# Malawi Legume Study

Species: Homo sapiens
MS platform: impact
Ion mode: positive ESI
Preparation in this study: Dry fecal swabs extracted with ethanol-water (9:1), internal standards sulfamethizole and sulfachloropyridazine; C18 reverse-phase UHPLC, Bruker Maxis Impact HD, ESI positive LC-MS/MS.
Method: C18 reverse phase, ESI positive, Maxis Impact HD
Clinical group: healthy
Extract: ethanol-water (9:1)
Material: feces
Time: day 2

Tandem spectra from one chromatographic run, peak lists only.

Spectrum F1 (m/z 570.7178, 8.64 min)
>30% | 570.7180
10-30% | 81.0312,117.0905,175.1317,186.1205
<10% | 99.0789,215.1472,233.1745,244.1647,284.8258

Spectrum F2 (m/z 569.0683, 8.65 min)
>30% | 81.0316,117.0953,175.1341,183.0774,186.1199,233.1739,273.1920,282.2791,447.2855,567.3561

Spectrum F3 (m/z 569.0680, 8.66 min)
>30% | 81.0297,117.0898,184.8865,186.1248,215.1496,233.1713,302.2135,311.3199,566.5724,567.3752

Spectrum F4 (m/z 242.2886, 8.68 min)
>30% | 242.2853
<10% | 90.9746,116.9582,156.9946,172.9936,176.0684,177.0551,177.1269,184.8881,202.8983

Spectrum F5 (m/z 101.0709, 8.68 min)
>30% | 101.0708
10-30% | 100.1112
<10% | 101.0349,101.1080

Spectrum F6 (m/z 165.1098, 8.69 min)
>30% | 124.0886,148.0862,165.1111
10-30% | 107.0636
<10% | 111.0928,119.9724,123.0451,125.0688,125.0858,126.0414

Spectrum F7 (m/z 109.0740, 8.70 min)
>30% | 109.0761
10-30% | 99.0078,106.0084
<10% | 91.9641,102.9484

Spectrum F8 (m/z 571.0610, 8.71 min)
>30% | 571.0581
10-30% | 164.0121,215.1416,447.2947
<10% | 159.1310,233.1755,236.0703,248.1676,404.7657,564.3568

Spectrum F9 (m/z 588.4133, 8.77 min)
>30% | 184.8893,233.1756,352.8057,380.2552,448.1071,472.7422,504.6742,505.3291,547.3861,584.6905

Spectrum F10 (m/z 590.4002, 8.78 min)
>30% | 587.5455,590.4026
10-30% | 81.0296,117.0913,588.5518
<10% | 126.9604,186.1253,233.1740,244.1654,273.1844

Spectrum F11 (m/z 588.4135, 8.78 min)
>30% | 81.0315,117.0916,175.1299,186.1261,233.1721,252.8799,271.1280,273.1891,284.8233,317.8769

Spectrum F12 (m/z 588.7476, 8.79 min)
>30% | 81.0310,117.0897,175.1398,233.1713,244.1657,273.1962,286.8576
10-30% | 186.0975,505.3259,574.8846

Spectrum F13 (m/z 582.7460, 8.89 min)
>30% | 87.0429,157.1165,175.1331,215.1493,233.1701,253.9207,299.1486,579.9003,580.3789,580.8961

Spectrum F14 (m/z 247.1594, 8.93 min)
>30% | 124.0862
10-30% | 165.1149
<10% | 80.9474,124.0419,125.0858,148.0903,158.9726,166.1010,189.1114,206.1384

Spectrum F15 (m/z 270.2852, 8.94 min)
>30% | 109.0865,132.9841,148.0877,149.0715,159.1115,172.0911,210.0280,230.1352,231.1117,241.1684

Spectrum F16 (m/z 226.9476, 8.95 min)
>30% | 90.9762,158.9644
10-30% | 127.0626
<10% | 80.9493,92.9473,108.9843,131.0502,209.0873,225.2841

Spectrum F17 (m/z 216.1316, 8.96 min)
>30% | 80.9535,90.9748,129.0031,158.0657,174.1039,175.0989,191.1418,201.1102

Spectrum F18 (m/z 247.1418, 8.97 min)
>30% | 124.0872
10-30% | 189.1065
<10% | 80.9498,91.0562,107.9653,124.0072,125.0885,165.1151,190.9927,206.1345

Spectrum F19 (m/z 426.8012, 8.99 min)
>30% | 77.9226,90.9769,165.0928,184.8907,255.9941,357.1520,379.2958
10-30% | 85.0283,179.0653,425.2051

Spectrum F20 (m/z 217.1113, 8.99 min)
>30% | 80.9467,142.0773,148.9358
10-30% | 88.0750,144.1259,158.0949,159.0523,173.0936,189.1096

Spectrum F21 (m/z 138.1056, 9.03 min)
>30% | 138.1036
<10% | 96.0836,97.0803,136.0951

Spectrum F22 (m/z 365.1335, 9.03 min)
>30% | 90.9774,365.1367
10-30% | 158.9648,226.9531
<10% | 182.9002,184.8935,191.0212,195.9734,236.0218,252.8717

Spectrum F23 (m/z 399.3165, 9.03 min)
>30% | 90.9745,93.0720,128.9485,147.0194,170.1096,184.8889,190.9030,233.0232,382.1339,397.1747

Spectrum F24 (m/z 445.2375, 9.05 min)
>30% | 443.3369,445.2419
10-30% | 90.9755,443.2264
<10% | 132.9922,184.8889,195.9768,341.1950,379.0057,443.7224

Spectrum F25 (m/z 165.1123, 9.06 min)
>30% | 124.0870,165.1115
10-30% | 107.0577,148.0859
<10% | 84.0430,112.0673,122.0822,123.0753,125.0703,149.0724

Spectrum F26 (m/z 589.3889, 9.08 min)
>30% | 587.5471
<10% | 146.9154,190.0224,200.1225,220.0263,233.0132,235.9650,310.3122,587.3964,587.4301

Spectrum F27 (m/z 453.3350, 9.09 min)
>30% | 187.0361,453.3323
10-30% | 218.9168
<10% | 105.0026,136.0539,140.8911,184.8940,205.0420,216.9171,226.9581

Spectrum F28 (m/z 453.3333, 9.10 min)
>30% | 453.3354
10-30% | 187.0343
<10% | 90.9770,184.8899,188.0385,190.0254,216.8876,216.9213,226.9509,254.0538

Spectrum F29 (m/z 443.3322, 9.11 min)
>30% | 443.3364
10-30% | 107.9655,184.8901
<10% | 120.9888,184.9725,195.1293,315.9096,379.1367,441.2256,441.3277

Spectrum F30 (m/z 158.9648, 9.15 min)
>30% | 90.9760
<10% | 116.9779,135.9814

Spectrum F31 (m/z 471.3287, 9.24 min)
>30% | 471.3312
10-30% | 80.0256,324.6621
<10% | 117.0916,158.9540,180.9633,198.0031,233.0243,400.9885,450.8192

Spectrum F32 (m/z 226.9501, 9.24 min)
>30% | 90.9758
10-30% | 158.9667
<10% | 108.9877,117.9822,143.9514,182.8945,212.1374

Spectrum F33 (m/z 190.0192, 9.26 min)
>30% | 87.9756,104.0082
10-30% | 105.0033,130.0231,148.0871,149.0830
<10% | 104.0449,122.0157,147.0162,148.0096

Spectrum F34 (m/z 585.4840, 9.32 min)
>30% | 195.9702,582.3691,583.3801,585.4850
10-30% | 234.0170,253.0732,347.0073,495.9055,582.8697,583.4235

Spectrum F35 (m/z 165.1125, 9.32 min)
>30% | 124.0877,165.1107
10-30% | 125.0704
<10% | 81.0452,107.0564,124.0430,135.0926,146.0621,148.0858

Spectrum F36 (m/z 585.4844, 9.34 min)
>30% | 263.9563,582.3712,582.8726,585.4866
10-30% | 90.9793,226.9466,293.1770,582.5428,583.3716,583.4505

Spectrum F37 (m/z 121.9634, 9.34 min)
>30% | 121.9665
<10% | 82.0373,107.0550

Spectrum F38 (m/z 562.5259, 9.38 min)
>30% | 158.9674,226.9547,264.2710,310.3116,544.5131,545.5093,559.3796,559.5206,560.3882,560.5233

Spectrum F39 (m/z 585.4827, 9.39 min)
>30% | 582.3644,582.8679,585.4897
10-30% | 213.9757,335.9400,368.9492,583.3799
<10% | 266.2485,283.2587,386.9632

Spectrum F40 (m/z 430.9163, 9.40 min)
>30% | 158.9635,226.9507,429.2824
10-30% | 90.9766,205.1226,209.0798,226.9269,428.3087,429.2140,429.3237

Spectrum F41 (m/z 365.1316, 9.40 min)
>30% | 90.9765,158.9632,226.9508,365.1364
10-30% | 101.0595,125.0189,184.8909,295.1184,363.1834,363.2341

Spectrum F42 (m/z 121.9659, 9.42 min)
>30% | 121.9659
10-30% | 79.0589,80.0298

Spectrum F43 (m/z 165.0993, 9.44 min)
>30% | 124.0866,148.0854
10-30% | 125.0832
<10% | 83.0599,84.0289,84.0475,107.0565,122.0714,123.0940,148.0681

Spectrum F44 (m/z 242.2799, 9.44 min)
>30% | 85.1001,90.9763,106.9506,159.1190,174.1008,179.9762,183.0234,195.9625,223.1310,227.0866

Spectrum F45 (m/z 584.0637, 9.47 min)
>30% | 581.2831,582.3824,584.0608
10-30% | 90.9754,195.9705,329.9849,353.7949,399.9261,445.0360,559.3671

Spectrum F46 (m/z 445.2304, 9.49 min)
>30% | 443.3337
10-30% | 233.0274,389.1644,399.2450,443.2292
<10% | 101.0695,197.0815,226.9486,243.9426,298.9666

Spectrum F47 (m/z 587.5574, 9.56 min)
>30% | 226.9464,310.2823,352.8977,467.2941,496.8955,584.4006,584.6898,584.7334,585.2993,585.4083

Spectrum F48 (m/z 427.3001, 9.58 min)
>30% | 90.9749,226.9552,427.3035
10-30% | 158.9662,425.2071,425.3077,425.3580
<10% | 258.8869,300.2932,424.4884

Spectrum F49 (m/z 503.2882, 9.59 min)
>30% | 503.2856
10-30% | 162.9990,184.8860,457.2719,501.3484
<10% | 104.0072,223.0921,238.9867,318.3136,444.3859

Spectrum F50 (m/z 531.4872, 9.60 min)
>30% | 531.4865
10-30% | 226.9517
<10% | 90.9736,148.0103,158.9653,172.9951,320.8725,329.1405,331.9470,343.1934

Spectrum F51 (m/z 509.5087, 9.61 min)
>30% | 254.2437,282.2826,509.5085
10-30% | 234.1911,253.2603,255.2534,271.2767,281.2950,299.3045,507.3315

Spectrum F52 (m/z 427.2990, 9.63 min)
>30% | 90.9774,427.3041
10-30% | 226.9492,237.1147,425.2120,425.2916
<10% | 198.0834,233.0215,363.1550,425.3271

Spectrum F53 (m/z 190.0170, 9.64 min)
>30% | 87.9765,104.0072,105.0037
10-30% | 107.0590,122.0186,147.0144,172.0883
<10% | 84.0369,105.9855,173.0329

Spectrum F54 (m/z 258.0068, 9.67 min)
>30% | 90.9754,104.0063
10-30% | 87.9742,155.9628,190.0176,191.0112,208.9237
<10% | 157.0609,161.0671,229.0945

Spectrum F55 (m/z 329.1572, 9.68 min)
>30% | 90.9761,329.1551
10-30% | 158.9685,190.9021,269.0054,283.1573,314.1747,327.1759
<10% | 207.1257,244.1399

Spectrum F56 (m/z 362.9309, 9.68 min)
>30% | 90.9768,158.9625,226.9508
10-30% | 97.0687
<10% | 101.0713,125.0352,225.0803,361.0758,361.1540,361.2632

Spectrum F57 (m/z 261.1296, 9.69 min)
>30% | 261.1324
10-30% | 90.9770,126.0258
<10% | 78.0304,125.9990,179.0537,190.0165,196.0774,231.8731,240.8805

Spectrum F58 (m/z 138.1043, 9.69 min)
>30% | 138.1027
<10% | 97.0644,111.0924,122.0865

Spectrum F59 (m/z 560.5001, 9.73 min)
>30% | 560.5083
10-30% | 90.9738,101.0736,207.1725,226.9522,258.0248,442.2257,515.3265,557.3022,557.3891

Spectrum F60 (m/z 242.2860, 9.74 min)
>30% | 242.2822
10-30% | 85.1013,195.9675
<10% | 87.9732,107.9551,141.0987,160.0908,173.9895,202.1146,224.1207

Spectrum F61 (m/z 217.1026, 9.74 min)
>30% | 217.1048
10-30% | 80.9470,90.9741
<10% | 82.9470,133.0777,158.9643,161.9745,198.1939,201.0101

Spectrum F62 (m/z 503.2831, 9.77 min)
>30% | 503.2824
10-30% | 104.0083,233.0288,262.9946,399.2325,457.2833,501.3340
<10% | 126.0225,317.8810,501.4681

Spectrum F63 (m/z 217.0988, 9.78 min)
>30% | 80.9478,82.9457,90.9775,111.0805
10-30% | 90.9558,148.9872,158.9641,173.9969,177.0821,177.1274

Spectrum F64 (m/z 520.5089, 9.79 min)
>30% | 226.9495,264.2706,520.5123
10-30% | 101.0718,195.9679,233.0210,265.2635,282.2788,517.3083,517.3478

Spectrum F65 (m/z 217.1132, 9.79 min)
>30% | 80.9470,90.9759,110.1482
10-30% | 144.0787,159.0927,173.9941,174.9881,175.0611,176.1178,177.1156

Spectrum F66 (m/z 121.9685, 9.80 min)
>30% | 121.9653
<10% | 83.0489,100.9472

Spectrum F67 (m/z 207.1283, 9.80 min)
>30% | 165.1110,207.1273
10-30% | 124.0857,148.0823,166.0977
<10% | 83.0580,147.1071,150.0690,167.1202,179.1277

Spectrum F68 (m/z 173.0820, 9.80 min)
>30% | 173.0796
10-30% | 130.0598
<10% | 113.0730,122.0210,131.0583,131.0800,132.0709,134.0728,148.0857

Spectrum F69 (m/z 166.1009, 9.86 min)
>30% | 124.0870,166.0979
<10% | 81.0359,83.0605,84.0431,85.0419,107.0564,109.0701,125.0849,148.0869

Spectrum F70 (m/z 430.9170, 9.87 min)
>30% | 226.9534,428.3045,429.2809,429.3107
10-30% | 90.9733,158.9675,163.0012,251.9424,428.0638,428.2617

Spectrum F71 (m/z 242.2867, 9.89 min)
>30% | 242.2840
<10% | 106.9477,107.9660,172.9760,173.9895,185.0981,195.9680,212.1027,239.0770

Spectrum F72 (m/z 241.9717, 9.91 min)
>30% | 107.9655,141.1754,147.0658,156.1717,189.1389,199.1058,209.0796,214.2388,228.0880,240.1320

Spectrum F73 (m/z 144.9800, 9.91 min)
>30% | 121.9655,144.9829
10-30% | 131.9603
<10% | 103.9600,122.9665,123.9642

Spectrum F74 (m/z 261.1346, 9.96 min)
>30% | 261.1312
10-30% | 148.0132
<10% | 90.9706,120.0750,126.0285,147.0022,184.0898,199.1234,216.0064,218.1507

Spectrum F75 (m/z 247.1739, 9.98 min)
>30% | 124.0859
10-30% | 164.1393,165.1142,206.1470
<10% | 101.0741,125.0893,146.9954,189.1106,202.1430,207.1578

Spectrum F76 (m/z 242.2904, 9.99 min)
>30% | 242.2866
10-30% | 90.9735
<10% | 85.0976,107.9674,132.0954,146.9106,160.0815,166.0630,195.9746,213.9761

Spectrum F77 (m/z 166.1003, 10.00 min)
>30% | 124.0870,166.0984
<10% | 83.0645,107.0607,108.0774,123.0933,125.0444,125.0817,148.0877,149.0857

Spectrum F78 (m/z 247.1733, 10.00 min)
>30% | 124.0870
10-30% | 125.0931,148.0859,206.1420
<10% | 80.9477,129.9908,149.0913,161.0907,165.1134,178.9909

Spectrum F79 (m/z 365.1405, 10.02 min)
>30% | 90.9769,226.9499,365.1366
10-30% | 158.9628
<10% | 207.1062,229.0108,295.1580,335.1519,363.1719,363.2759

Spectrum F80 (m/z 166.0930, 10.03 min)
>30% | 124.0865
10-30% | 125.0780
<10% | 83.0598,84.0434,107.0518,109.0671,122.0960,123.0896,147.0878,148.0878

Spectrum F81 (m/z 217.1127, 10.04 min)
>30% | 80.9461
10-30% | 82.9439,90.9761,124.0904,144.9889,147.9964,150.0725,157.0739,172.0940,192.0058

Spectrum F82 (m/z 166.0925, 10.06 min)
>30% | 124.0872
10-30% | 148.0883
<10% | 83.0576,84.0472,107.0596,108.0633,123.0944,125.0752,138.1047,150.0632

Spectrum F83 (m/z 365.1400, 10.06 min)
>30% | 90.9766,158.9638,226.9551,365.1382
10-30% | 163.0025
<10% | 159.9698,160.9663,226.9301,261.1094,297.0287

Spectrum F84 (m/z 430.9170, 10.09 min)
>30% | 158.9634,226.9511
10-30% | 90.9734,295.1009,345.2751,428.3163,429.2824
<10% | 170.0334,315.9586,360.9711

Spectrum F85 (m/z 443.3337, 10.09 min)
>30% | 170.0318,331.9475,443.3335
10-30% | 152.9209,182.0822,190.0162,263.9614,287.0203,399.2420,441.2640

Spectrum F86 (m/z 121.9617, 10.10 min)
>30% | 96.0601,103.9527

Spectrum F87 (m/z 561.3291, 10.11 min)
>30% | 559.3709,559.5185,561.3237
10-30% | 226.9535,457.2738,515.3279
<10% | 181.1648,295.1149,363.2572,517.3359

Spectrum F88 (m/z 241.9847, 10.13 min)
>30% | 85.1017,90.9776,107.9620,112.0724,169.0724,175.0284,195.9760,198.0004,198.0493,200.1182

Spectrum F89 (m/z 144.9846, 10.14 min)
>30% | 121.9656
10-30% | 131.9619
<10% | 100.0473,116.0836,122.9718,123.9656

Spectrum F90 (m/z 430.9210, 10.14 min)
>30% | 90.9756,158.9640,226.9504,429.2797,429.3170
10-30% | 170.0291,216.9247,428.3106
<10% | 348.9293,428.3652

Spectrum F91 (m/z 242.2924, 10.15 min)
>30% | 85.1008,90.9743,106.9504,107.9666,140.0797,173.9897,187.1060
10-30% | 195.9672,196.9650,202.1555

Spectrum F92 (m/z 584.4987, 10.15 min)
>30% | 263.9592,399.9325,582.3633,582.8702,584.5060
10-30% | 147.0122,195.9717,235.9639,581.4692,582.3127

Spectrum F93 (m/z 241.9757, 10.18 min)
>30% | 85.0992,90.9739,107.9677,125.0202,137.1069,158.9645,175.0353,195.9445,195.9728,201.1102

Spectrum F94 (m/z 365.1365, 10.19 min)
>30% | 90.9768,158.9655,226.9509,365.1366
10-30% | 158.9477,305.1431
<10% | 180.0748,227.9491,318.1165,363.1660

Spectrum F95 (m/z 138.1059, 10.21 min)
>30% | 80.9493,96.0594,97.0739,121.0744

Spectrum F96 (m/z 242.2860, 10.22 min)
>30% | 242.2862
<10% | 82.9017,91.0562,186.1040,187.1115,195.9714,201.8938,202.8165,203.1290,214.0647

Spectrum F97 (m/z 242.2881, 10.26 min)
>30% | 242.2845
10-30% | 87.9749,106.9550
<10% | 158.9633,161.1002,173.9910,174.0477,175.0345,182.9563,223.1006

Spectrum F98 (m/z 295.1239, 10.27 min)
>30% | 90.9761,158.9637,226.9508
10-30% | 91.9801,295.1205
<10% | 196.0127,213.1213,227.9689,293.1356,293.1759

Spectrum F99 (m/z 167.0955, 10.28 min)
>30% | 124.0867
10-30% | 151.0125
<10% | 84.0424,107.0640,111.0653,125.0911,148.0875,149.0713,150.0418,152.0076

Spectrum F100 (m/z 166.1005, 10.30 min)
>30% | 124.0868,166.0983
10-30% | 125.0755
<10% | 81.0408,83.0567,84.0455,107.0581,110.0754,123.0849,148.0882
